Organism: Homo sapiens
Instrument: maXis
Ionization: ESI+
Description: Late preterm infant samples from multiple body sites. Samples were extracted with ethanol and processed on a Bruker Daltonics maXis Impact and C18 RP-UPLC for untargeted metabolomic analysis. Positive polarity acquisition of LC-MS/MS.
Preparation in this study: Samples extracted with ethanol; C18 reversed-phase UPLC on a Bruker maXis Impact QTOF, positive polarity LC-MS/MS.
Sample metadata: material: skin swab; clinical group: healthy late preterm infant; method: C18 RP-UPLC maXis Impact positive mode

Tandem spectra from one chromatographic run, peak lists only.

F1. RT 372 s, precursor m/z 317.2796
81.071;3%,
83.087;2%,
91.056;1%,
93.072;2%,
95.088;4%,
97.104;2%,
105.037;36%,
106.039;3%,
107.089;2%,
109.104;3%,
119.087;1%,
123.120;2%,
133.106;3%,
135.119;2%,
141.133;2%,
147.122;2%,
149.065;100%,
150.069;11%,
155.149;1%,
161.138;1%

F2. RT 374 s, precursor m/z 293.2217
81.036;5%,
95.051;22%,
95.087;6%,
109.068;5%,
121.068;6%,
131.092;5%,
135.085;7%,
137.068;5%,
145.107;8%,
149.102;8%,
151.118;100%,
152.124;8%,
163.119;5%,
165.132;5%,
223.143;6%,
293.222;55%

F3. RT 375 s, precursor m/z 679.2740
125.100;1%,
231.035;1%,
233.080;2%,
243.107;1%,
245.056;1%,
293.226;1%,
313.138;1%,
335.231;2%,
337.117;56%,
337.248;11%,
338.123;9%,
339.124;2%,
339.265;2%,
363.225;2%,
365.063;1%,
365.149;100%,
365.244;6%,
366.106;1%,
366.152;23%,
367.158;4%,
367.226;3%,
369.192;3%,
371.221;1%,
676.434;1%,
677.397;2%,
677.457;3%

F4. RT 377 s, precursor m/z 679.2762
149.066;1%,
164.084;1%,
227.133;2%,
231.043;1%,
245.059;2%,
335.234;2%,
337.118;49%,
337.247;9%,
338.122;10%,
339.122;2%,
339.261;1%,
363.219;1%,
365.062;1%,
365.149;100%,
365.209;2%,
365.245;3%,
365.281;1%,
366.153;23%,
367.152;3%,
367.230;2%,
369.189;3%,
383.184;1%,
387.091;1%,
387.197;1%,
676.351;1%,
677.383;2%,
677.438;3%

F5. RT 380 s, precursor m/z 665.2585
233.078;2%,
247.094;2%,
333.226;1%,
335.230;3%,
336.235;1%,
337.117;61%,
337.249;3%,
338.120;12%,
339.124;1%,
351.134;100%,
352.137;24%,
353.137;3%,
367.197;2%,
369.208;4%,
371.221;4%,
372.225;1%,
373.239;4%,
389.232;1%,
391.251;2%,
663.359;2%

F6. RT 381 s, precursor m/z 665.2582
233.078;2%,
247.096;2%,
335.227;1%,
336.238;1%,
337.118;73%,
337.248;3%,
338.122;15%,
339.128;2%,
351.134;100%,
352.137;21%,
353.139;2%,
367.192;2%,
369.209;3%,
371.226;6%,
373.248;1%,
389.238;2%,
525.199;1%,
662.453;1%,
663.358;2%,
663.414;2%

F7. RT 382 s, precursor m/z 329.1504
91.058;2%,
105.036;27%,
105.073;2%,
106.039;3%,
119.052;24%,
149.065;100%,
150.066;6%,
151.117;3%,
163.080;26%,
164.085;3%,
295.238;3%

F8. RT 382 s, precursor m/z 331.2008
95.051;1%,
105.010;1%,
105.037;21%,
106.041;3%,
119.051;6%,
135.115;1%,
141.133;1%,
149.064;100%,
150.068;11%,
163.082;10%,
164.081;1%,
247.096;2%,
331.199;6%

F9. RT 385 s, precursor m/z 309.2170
95.089;4%,
107.090;4%,
119.091;4%,
123.049;12%,
125.102;5%,
131.088;3%,
145.108;4%,
147.124;4%,
151.117;8%,
164.115;6%,
165.098;100%,
166.101;6%,
179.113;10%,
192.146;8%,
193.130;97%,
194.133;5%,
245.202;4%,
247.211;3%,
263.205;5%,
291.209;5%,
293.220;5%

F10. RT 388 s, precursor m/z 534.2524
105.037;6%,
113.063;2%,
125.100;3%,
149.064;100%,
150.068;9%,
193.092;10%,
227.141;2%,
347.123;4%,
351.151;2%,
531.316;2%,
531.384;14%,
532.390;8%

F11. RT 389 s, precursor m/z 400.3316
71.088;6%,
95.089;8%,
97.102;6%,
113.075;49%,
114.059;12%,
115.091;5%,
116.074;6%,
123.123;6%,
149.066;13%,
159.082;100%,
160.087;12%,
215.030;8%,
224.247;6%,
225.226;8%,
263.086;8%,
267.061;5%,
296.306;39%,
297.307;7%,
329.219;6%,
347.223;5%,
383.311;6%

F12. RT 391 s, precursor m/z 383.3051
81.070;2%,
83.061;3%,
84.046;22%,
91.057;2%,
93.074;4%,
101.074;3%,
102.061;2%,
105.039;2%,
109.105;3%,
111.081;3%,
112.079;4%,
121.109;3%,
125.101;3%,
129.070;19%,
130.054;100%,
131.058;4%,
133.072;4%,
135.120;7%,
147.081;25%,
149.138;3%,
219.219;7%,
254.258;5%

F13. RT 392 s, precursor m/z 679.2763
335.233;4%,
337.118;100%,
337.249;2%,
338.121;21%,
339.123;3%,
365.150;71%,
366.153;16%,
367.153;2%

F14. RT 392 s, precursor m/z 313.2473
95.048;1%,
105.037;34%,
106.041;1%,
111.047;3%,
125.065;4%,
149.065;100%,
150.067;6%,
153.061;2%,
251.211;1%,
313.247;14%

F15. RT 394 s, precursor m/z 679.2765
335.232;3%,
337.118;100%,
337.249;2%,
338.122;18%,
339.124;2%,
365.151;60%,
366.155;15%,
367.157;2%

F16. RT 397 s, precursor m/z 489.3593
105.036;5%,
123.089;4%,
125.100;5%,
419.191;6%,
421.152;4%,
423.151;4%,
437.201;4%,
487.287;6%,
487.327;12%,
487.363;12%,
489.358;100%

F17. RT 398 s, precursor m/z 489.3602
105.036;5%,
369.208;5%,
419.192;7%,
427.156;6%,
437.197;6%,
438.205;5%,
470.345;5%,
487.330;12%,
487.358;14%,
489.357;100%

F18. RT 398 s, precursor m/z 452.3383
89.061;18%,
107.058;8%,
107.073;14%,
111.048;20%,
133.104;14%,
145.128;33%,
155.077;100%,
157.095;16%,
163.080;8%,
163.139;51%,
173.087;19%,
217.115;22%,
255.171;19%,
261.147;9%,
317.212;32%,
405.178;9%,
449.275;31%,
450.271;12%

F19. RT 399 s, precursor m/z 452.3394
89.061;15%,
105.036;19%,
133.104;14%,
145.128;19%,
149.063;21%,
155.075;100%,
157.091;27%,
163.141;46%,
173.091;24%,
217.117;23%,
255.174;20%,
261.144;17%,
267.061;12%,
295.085;40%,
317.207;15%,
331.172;12%,
423.191;11%,
449.272;21%

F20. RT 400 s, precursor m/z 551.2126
105.037;7%,
106.041;1%,
149.065;100%,
150.068;11%,
163.081;1%,
193.094;7%,
548.383;1%

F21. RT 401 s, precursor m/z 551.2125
105.037;10%,
149.065;100%,
150.068;13%,
163.082;3%,
193.094;7%,
194.098;2%,
333.109;2%,
548.393;2%,
549.383;2%

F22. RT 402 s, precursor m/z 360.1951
105.037;82%,
106.040;7%,
163.082;100%,
164.085;11%,
179.009;3%,
197.019;4%,
215.032;7%

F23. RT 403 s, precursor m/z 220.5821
77.040;11%,
95.050;12%,
105.038;91%,
117.007;6%,
150.990;19%,
160.998;16%,
169.002;15%,
179.008;31%,
197.022;61%,
198.025;7%,
212.989;6%,
215.032;100%,
216.036;4%

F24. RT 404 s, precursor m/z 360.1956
95.052;2%,
105.037;91%,
106.040;6%,
160.997;1%,
163.082;100%,
164.086;10%,
179.010;4%,
197.020;7%,
215.031;11%

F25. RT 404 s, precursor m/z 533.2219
105.037;79%,
106.040;8%,
149.066;6%,
160.996;2%,
163.082;100%,
164.085;14%,
179.008;5%,
197.020;8%,
209.072;3%,
215.032;14%,
240.103;6%,
249.106;3%,
255.067;2%,
281.106;2%,
295.098;3%,
301.122;34%,
302.123;3%,
313.110;3%,
319.062;3%,
341.084;4%,
359.095;4%,
362.142;96%,
363.147;12%,
364.136;2%,
381.117;15%,
382.120;3%,
399.128;54%,
400.132;12%,
503.158;91%,
504.162;26%,
505.164;7%,
507.153;2%,
521.170;35%,
522.172;13%,
523.178;2%,
531.380;3%

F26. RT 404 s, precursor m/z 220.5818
56.968;5%,
77.042;13%,
95.053;16%,
105.039;94%,
106.040;6%,
117.004;6%,
132.971;5%,
149.993;6%,
150.990;29%,
160.998;9%,
169.002;11%,
179.009;30%,
180.015;6%,
184.011;4%,
197.019;80%,
215.032;100%,
216.036;12%

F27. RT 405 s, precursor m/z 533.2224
105.037;80%,
106.041;7%,
149.066;11%,
160.997;3%,
163.082;100%,
164.085;14%,
179.011;5%,
197.020;7%,
209.074;4%,
215.032;15%,
216.033;2%,
240.103;4%,
249.106;3%,
261.088;3%,
295.097;4%,
301.122;33%,
302.127;4%,
313.109;3%,
319.063;6%,
341.086;3%,
359.098;3%,
362.143;90%,
363.146;11%,
364.140;2%,
381.116;14%,
382.120;4%,
399.128;54%,
400.133;12%,
401.129;2%,
503.159;95%,
504.162;27%,
505.163;5%,
507.157;2%,
521.169;29%,
522.172;10%,
531.379;3%

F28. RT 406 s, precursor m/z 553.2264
97.104;1%,
105.037;8%,
106.053;4%,
137.101;1%,
149.066;64%,
150.068;7%,
163.083;3%,
193.093;6%,
227.139;1%,
233.089;1%,
293.223;2%,
333.108;19%,
334.113;4%,
362.141;2%,
385.148;2%,
388.321;2%,
399.128;1%,
431.186;14%,
432.192;5%,
503.157;1%,
551.346;1%,
553.227;100%

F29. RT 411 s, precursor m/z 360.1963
105.037;74%,
106.040;6%,
163.082;100%,
164.085;10%,
165.087;1%,
179.008;2%,
197.020;4%,
215.033;6%

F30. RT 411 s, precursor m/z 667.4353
89.062;15%,
121.068;6%,
133.090;28%,
144.081;12%,
146.100;8%,
147.087;6%,
155.108;6%,
163.080;13%,
164.087;6%,
165.094;5%,
166.097;8%,
177.121;17%,
247.221;12%,
283.195;7%,
291.239;7%,
337.187;6%,
338.225;5%,
339.247;6%,
353.195;6%,
365.101;6%,
365.151;100%,
366.154;93%,
367.160;24%,
369.182;7%,
371.179;14%,
385.185;17%,
387.187;7%,
407.214;6%,
451.254;8%,
495.278;9%,
549.679;6%,
646.393;6%,
664.359;6%,
664.407;11%,
665.375;8%,
665.442;18%

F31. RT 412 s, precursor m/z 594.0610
89.063;59%,
102.071;26%,
121.069;65%,
124.086;30%,
133.091;100%,
144.082;58%,
147.086;33%,
149.104;19%,
165.097;30%,
166.096;37%,
177.120;82%,
221.148;16%,
247.217;94%,
291.245;32%,
363.196;20%,
407.223;43%,
451.251;50%,
452.249;15%,
495.283;37%,
591.435;30%,
592.443;15%

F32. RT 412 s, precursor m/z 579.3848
87.048;16%,
89.063;64%,
121.069;48%,
124.087;24%,
133.091;100%,
144.083;43%,
147.085;26%,
165.099;19%,
166.096;47%,
177.119;70%,
188.111;16%,
210.126;19%,
221.149;23%,
242.295;28%,
247.216;65%,
291.246;27%,
363.192;19%,
407.222;47%,
408.225;16%,
451.250;68%,
495.273;51%,
577.364;33%

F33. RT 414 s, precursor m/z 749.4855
85.104;1%,
87.046;1%,
89.063;6%,
121.069;3%,
124.086;2%,
131.076;1%,
133.091;11%,
144.084;4%,
146.101;1%,
147.087;1%,
149.101;1%,
155.106;1%,
163.119;1%,
165.098;2%,
166.096;4%,
175.105;1%,
177.120;6%,
188.110;3%,
199.134;1%,
210.129;2%,
221.146;2%,
232.138;1%,
247.217;6%,
248.218;2%,
291.244;5%,
292.248;2%,
363.192;1%,
365.152;2%,
407.221;3%,
451.251;3%,
495.275;2%,
746.471;6%,
746.978;5%,
747.482;3%,
747.977;2%,
749.477;100%

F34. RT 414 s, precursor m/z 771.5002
85.104;1%,
87.047;1%,
89.063;4%,
102.073;2%,
121.068;2%,
124.086;2%,
131.075;1%,
133.090;12%,
144.083;4%,
146.098;1%,
147.087;2%,
155.105;1%,
165.097;2%,
166.097;4%,
175.104;1%,
177.121;6%,
188.112;2%,
210.125;1%,
221.147;2%,
247.216;6%,
248.219;1%,
254.153;1%,
273.229;1%,
283.188;1%,
291.245;5%,
292.251;1%,
363.195;2%,
407.221;2%,
427.124;1%,
451.250;3%,
495.277;2%,
539.304;1%,
768.484;7%,
768.991;6%,
769.501;5%,
771.493;100%

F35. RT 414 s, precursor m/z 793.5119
85.103;1%,
89.063;5%,
102.072;1%,
117.095;1%,
121.068;2%,
124.085;2%,
131.075;1%,
133.091;11%,
144.082;6%,
146.099;1%,
147.085;1%,
155.106;1%,
165.098;2%,
166.097;4%,
175.103;1%,
177.120;6%,
188.112;3%,
209.126;1%,
210.127;2%,
221.147;2%,
232.139;1%,
247.217;10%,
248.219;2%,
254.158;1%,
273.232;1%,
291.244;5%,
292.250;1%,
365.152;1%,
407.223;3%,
451.251;3%,
495.277;2%,
496.281;1%,
790.497;7%,
791.007;8%,
791.515;6%,
793.506;100%

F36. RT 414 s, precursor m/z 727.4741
89.062;4%,
102.071;2%,
121.070;3%,
124.085;2%,
133.091;11%,
134.096;1%,
144.083;4%,
146.099;2%,
147.086;1%,
155.107;1%,
163.119;1%,
165.097;2%,
166.098;3%,
175.105;1%,
177.119;5%,
188.112;2%,
209.125;1%,
210.127;1%,
221.147;2%,
247.216;7%,
248.221;1%,
289.204;1%,
291.245;5%,
292.248;1%,
363.192;1%,
365.152;1%,
366.155;1%,
407.222;3%,
451.249;3%,
495.277;2%,
724.453;7%,
724.517;1%,
724.959;7%,
725.464;4%,
725.969;1%,
727.464;100%

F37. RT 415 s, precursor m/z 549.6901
89.062;42%,
102.072;38%,
121.070;58%,
133.091;100%,
144.083;19%,
147.084;23%,
149.064;16%,
163.083;18%,
165.097;16%,
166.098;22%,
177.120;57%,
193.135;23%,
247.216;59%,
291.247;22%,
337.226;16%,
407.221;37%,
451.249;49%,
452.249;18%,
495.278;40%,
547.349;34%,
547.401;83%

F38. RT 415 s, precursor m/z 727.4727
85.104;1%,
87.046;1%,
89.063;5%,
102.071;1%,
121.069;3%,
124.086;2%,
131.077;1%,
133.091;11%,
144.082;4%,
146.101;1%,
147.087;2%,
155.106;1%,
165.098;2%,
166.097;3%,
177.120;6%,
188.113;2%,
209.127;1%,
210.128;1%,
221.149;2%,
247.217;7%,
248.220;1%,
254.151;1%,
291.245;5%,
292.249;1%,
363.195;1%,
365.154;1%,
407.223;2%,
451.252;3%,
452.252;1%,
495.278;2%,
539.312;1%,
724.457;6%,
724.965;5%,
725.468;3%,
725.972;1%,
727.466;100%

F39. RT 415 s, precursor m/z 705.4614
133.091;2%,
163.083;3%,
177.121;1%,
243.111;1%,
247.218;1%,
291.246;1%,
365.153;100%,
366.156;18%,
367.159;2%,
702.444;2%,
702.948;2%,
705.453;28%

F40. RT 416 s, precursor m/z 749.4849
89.063;4%,
102.070;1%,
121.070;3%,
124.086;2%,
131.075;1%,
133.091;10%,
134.095;1%,
144.083;4%,
146.100;1%,
147.085;1%,
149.102;1%,
165.098;2%,
166.098;3%,
177.120;6%,
188.112;2%,
209.127;1%,
210.128;1%,
221.149;2%,
232.142;1%,
247.218;7%,
248.222;2%,
265.176;1%,
273.233;1%,
291.246;5%,
292.249;1%,
311.218;1%,
363.195;1%,
365.155;1%,
407.220;3%,
451.251;3%,
452.257;1%,
495.280;2%,
746.470;6%,
746.982;6%,
747.486;4%,
749.480;100%
